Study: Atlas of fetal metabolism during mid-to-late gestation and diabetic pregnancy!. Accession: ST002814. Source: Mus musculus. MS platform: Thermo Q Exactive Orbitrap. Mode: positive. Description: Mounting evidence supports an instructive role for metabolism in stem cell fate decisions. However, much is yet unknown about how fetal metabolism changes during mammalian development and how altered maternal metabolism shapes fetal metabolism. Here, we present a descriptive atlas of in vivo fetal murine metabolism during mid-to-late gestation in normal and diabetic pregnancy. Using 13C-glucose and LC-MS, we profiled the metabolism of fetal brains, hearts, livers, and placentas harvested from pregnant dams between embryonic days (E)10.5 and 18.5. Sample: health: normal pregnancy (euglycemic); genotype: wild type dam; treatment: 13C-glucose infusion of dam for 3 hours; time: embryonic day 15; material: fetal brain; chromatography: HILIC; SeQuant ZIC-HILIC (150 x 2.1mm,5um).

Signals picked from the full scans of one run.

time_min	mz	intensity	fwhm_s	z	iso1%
5.16	111.0552	4.5e4	279	-	-
5.16	410.1222	3.7e4	12	-	-
5.16	129.0655	3.2e4	35	-	-
5.16	420.1954	2.9e4	54	-	-
5.16	167.0890	2.9e4	25	-	-
5.16	201.1248	2.7e4	25	-	-
5.16	224.1845	2.2e4	41	-	-
5.16	616.2266	2.0e4	12	-	-
5.16	184.0721	1.8e4	44	-	-
5.16	367.1484	1.8e4	16	-	-
5.16	178.0856	1.8e4	16	-	-
5.16	290.2675	1.5e4	38	-	-
5.21	261.1432	1.6e5	31	-	-
5.21	245.1596	1.6e5	28	-	-
5.21	645.1040	9.9e4	19	-	-
5.21	445.0589	9.8e4	28	-	-
5.21	147.0758	9.7e4	31	-	-
5.21	212.1771	9.0e4	41	-	-
5.21	483.1169	6.2e4	16	-	-
5.21	201.0224	5.7e4	22	-	-
5.21	382.1984	5.6e4	111	-	-
5.21	509.0396	4.3e4	16	-	-
5.21	214.1255	4.2e4	70	-	-
5.21	443.2266	4.0e4	22	-	-
5.21	382.0908	4.0e4	19	-	-
5.21	653.0890	3.0e4	16	-	-
5.21	631.1066	2.9e4	13	-	-
5.21	236.1118	2.8e4	41	-	-
5.21	380.1895	2.8e4	146	-	-
5.21	261.1797	2.5e4	25	-	-
5.21	634.1631	2.4e4	19	-	-
5.21	667.0835	2.3e4	19	-	-
5.21	257.1231	2.2e4	25	-	-
5.21	192.0859	2.2e4	34	-	-
5.21	230.1125	1.5e4	22	-	-
5.26	371.1559	1.5e5	22	1	14
5.26	279.0282	1.2e5	22	-	-
5.26	239.0070	1.2e5	28	-	-
5.26	138.0723	9.5e4	25	-	-
5.26	245.0150	6.8e4	38	-	-
5.26	232.0932	6.3e4	19	-	-
5.26	501.0541	6.0e4	22	-	-
5.26	431.0624	5.9e4	19	-	-
5.26	212.0519	5.8e4	25	-	-
5.26	295.1273	5.6e4	25	-	-
5.26	322.0508	5.2e4	22	-	-
5.26	119.0700	5.0e4	25	-	-
5.26	276.1945	4.8e4	76	-	-
5.26	656.1456	4.5e4	25	-	-
5.26	623.1199	4.2e4	16	-	-
5.26	232.1168	4.0e4	35	-	-
5.26	527.0502	4.0e4	22	-	-
5.26	138.0323	3.4e4	19	-	-
5.26	394.0911	3.3e4	13	-	-
5.26	244.0737	3.0e4	19	-	-
5.26	212.1385	3.0e4	47	-	-
5.26	165.0304	3.0e4	16	-	-
5.26	196.0795	2.8e4	204	-	-
5.26	82.9890	2.7e4	22	-	-
5.26	287.0139	2.7e4	22	-	-
5.26	461.1872	2.5e4	16	-	-
5.26	238.1273	2.5e4	31	-	-
5.26	234.0962	2.5e4	25	-	-
5.26	512.0965	2.1e4	25	-	-
5.26	150.1118	1.9e4	47	-	-
5.26	198.1118	1.7e4	51	-	-
5.26	231.1423	1.6e4	34	-	-
5.32	444.1355	1.6e5	16	-	-
5.32	164.0911	1.0e5	79	-	-
5.32	266.1221	8.3e4	25	-	-
5.32	301.0100	6.9e4	31	-	-
5.32	327.0063	6.6e4	38	-	-
5.32	199.0627	6.1e4	25	-	-
5.32	138.0356	5.8e4	31	-	-
5.32	201.1275	4.6e4	22	-	-
5.32	201.0189	4.5e4	28	-	-
5.32	164.0662	4.4e4	54	-	-
5.32	412.1378	4.3e4	22	-	-
5.32	409.0810	3.6e4	19	-	-
5.32	215.1380	3.3e4	69	-	-
5.32	244.1168	3.1e4	31	-	-
5.32	450.0935	3.0e4	31	-	-
5.32	538.0925	2.9e4	28	-	-
5.32	227.0686	2.4e4	34	-	-
5.32	401.2455	2.4e4	63	-	-
5.32	190.0490	2.1e4	63	-	-
5.32	461.0326	1.9e4	22	-	-
5.32	467.0408	1.9e4	28	-	-
5.32	243.1362	1.8e4	13	-	-
5.32	734.5604	1.6e4	31	-	-
5.37	212.1279	1.8e5	50	-	-
5.37	212.1046	1.4e5	72	-	-
5.37	212.0856	1.3e5	47	-	-
5.37	217.1537	7.1e4	25	-	-
5.37	359.1828	6.9e4	22	-	-
5.37	158.0441	6.5e4	22	-	-
5.37	212.0099	6.2e4	25	-	-
5.37	197.0575	6.1e4	22	-	-
5.37	188.1273	6.1e4	38	-	-
5.37	162.1118	5.0e4	34	-	-
5.37	284.1419	4.5e4	19	-	-
5.37	529.2162	2.9e4	13	-	-
5.37	278.1332	2.9e4	16	-	-
5.37	246.1325	2.5e4	66	-	-
5.37	148.1158	2.1e4	22	-	-
5.37	435.2059	2.0e4	32	-	-
5.37	188.0909	2.0e4	41	-	-
5.37	260.9887	2.0e4	22	-	-
5.37	186.1230	1.9e4	32	-	-
5.37	159.0645	1.9e4	25	-	-
5.37	148.0759	1.7e4	22	-	-
5.37	133.0788	1.6e4	35	-	-
5.37	189.1477	1.4e4	25	-	-
5.42	224.1118	1.8e5	28	-	-
5.42	212.0835	1.6e5	63	-	-
5.42	212.1110	1.1e5	32	-	-
5.42	278.1221	1.0e5	19	-	-
5.42	213.0933	1.0e5	66	-	-
5.42	216.0970	1.0e5	25	-	-
5.42	217.0672	9.9e4	28	-	-
5.42	212.1025	9.1e4	73	-	-
5.42	212.1750	8.8e4	60	-	-
5.42	455.1785	7.4e4	19	-	-
5.42	215.0932	7.0e4	50	-	-
5.42	396.1067	6.9e4	16	-	-
5.42	292.1488	5.9e4	16	-	-
5.42	238.0734	5.6e4	19	-	-
5.42	260.0686	4.2e4	16	-	-
5.42	250.1274	4.2e4	22	-	-
5.42	422.1026	4.0e4	13	-	-
5.42	197.0526	2.7e4	25	-	-
5.42	429.2435	2.7e4	35	-	-
5.42	186.0753	2.3e4	35	-	-
5.42	195.1049	1.8e4	22	-	-
5.42	228.2312	1.8e4	32	-	-
5.42	301.1491	1.7e4	22	-	-
5.42	100.0393	1.5e4	22	-	-
5.42	280.1285	1.5e4	13	-	-
5.42	168.1222	1.1e4	22	-	-
5.47	356.2161	1.3e5	22	1	17
5.47	212.0581	1.2e5	38	-	-
5.47	378.1310	1.1e5	25	1	15
5.47	127.0499	8.0e4	22	-	-
5.47	312.1637	5.4e4	16	-	-
5.47	339.1745	4.9e4	19	-	-
5.47	182.1016	4.8e4	22	-	-
5.47	487.1760	4.0e4	19	-	-
5.47	212.0775	3.2e4	19	-	-
5.47	212.0538	2.7e4	22	-	-
5.47	457.1880	2.4e4	22	-	-
5.47	247.1277	2.4e4	25	-	-
5.47	152.0369	2.2e4	19	-	-
5.47	281.1118	1.7e4	16	-	-
5.47	215.1016	1.6e4	41	-	-
5.47	226.1064	1.5e4	19	-	-
5.53	131.0829	8.4e4	13	-	-
5.53	304.1486	6.8e4	22	-	-
5.53	155.0097	3.9e4	22	-	-
5.53	212.1076	3.8e4	57	-	-
5.53	196.0960	3.6e4	28	-	-
5.53	334.1745	3.6e4	16	-	-
5.53	266.0734	3.5e4	32	-	-
5.53	130.0778	3.2e4	19	-	-
5.53	177.0862	3.1e4	25	-	-
5.53	436.1900	3.1e4	19	-	-
5.53	500.2937	2.9e4	22	-	-
5.53	164.0732	2.6e4	35	-	-
5.53	408.1064	2.5e4	16	-	-
5.53	353.1899	2.3e4	16	-	-
5.53	400.1127	2.0e4	19	-	-
5.53	198.1228	1.7e4	28	-	-
5.53	213.1311	1.5e4	16	-	-
5.53	119.1035	1.3e4	13	-	-
5.58	118.0729	2.2e5	13	-	-
5.58	130.0704	2.1e5	31	-	-
5.58	244.1101	1.4e5	25	1	11
5.58	118.0816	1.3e5	22	-	-
5.58	118.0824	1.1e5	19	-	-
5.58	319.1119	8.4e4	25	-	-
5.58	373.1698	8.3e4	19	-	-
5.58	351.1743	6.6e4	19	-	-
5.58	245.0756	6.1e4	25	-	-
5.58	130.0994	5.5e4	9	-	-
5.58	352.1690	3.3e4	16	-	-
5.58	288.2014	3.1e4	35	-	-
5.58	166.1067	2.6e4	50	-	-
5.58	384.1774	2.5e4	16	-	-
5.58	162.0494	2.0e4	13	-	-
5.58	196.0628	1.7e4	13	-	-
5.63	194.1015	1.7e5	28	-	-
5.63	118.0523	1.6e5	22	-	-
5.63	368.2159	1.1e5	22	1	17
5.63	300.1901	1.0e5	19	-	-
5.63	259.1639	6.2e4	22	-	-
5.63	448.1903	6.1e4	16	-	-
5.63	281.1341	5.4e4	19	-	-
5.63	478.1439	5.0e4	25	-	-
5.63	364.1693	4.5e4	16	-	-
5.63	200.1208	4.4e4	22	-	-
5.63	373.1882	2.2e4	13	-	-
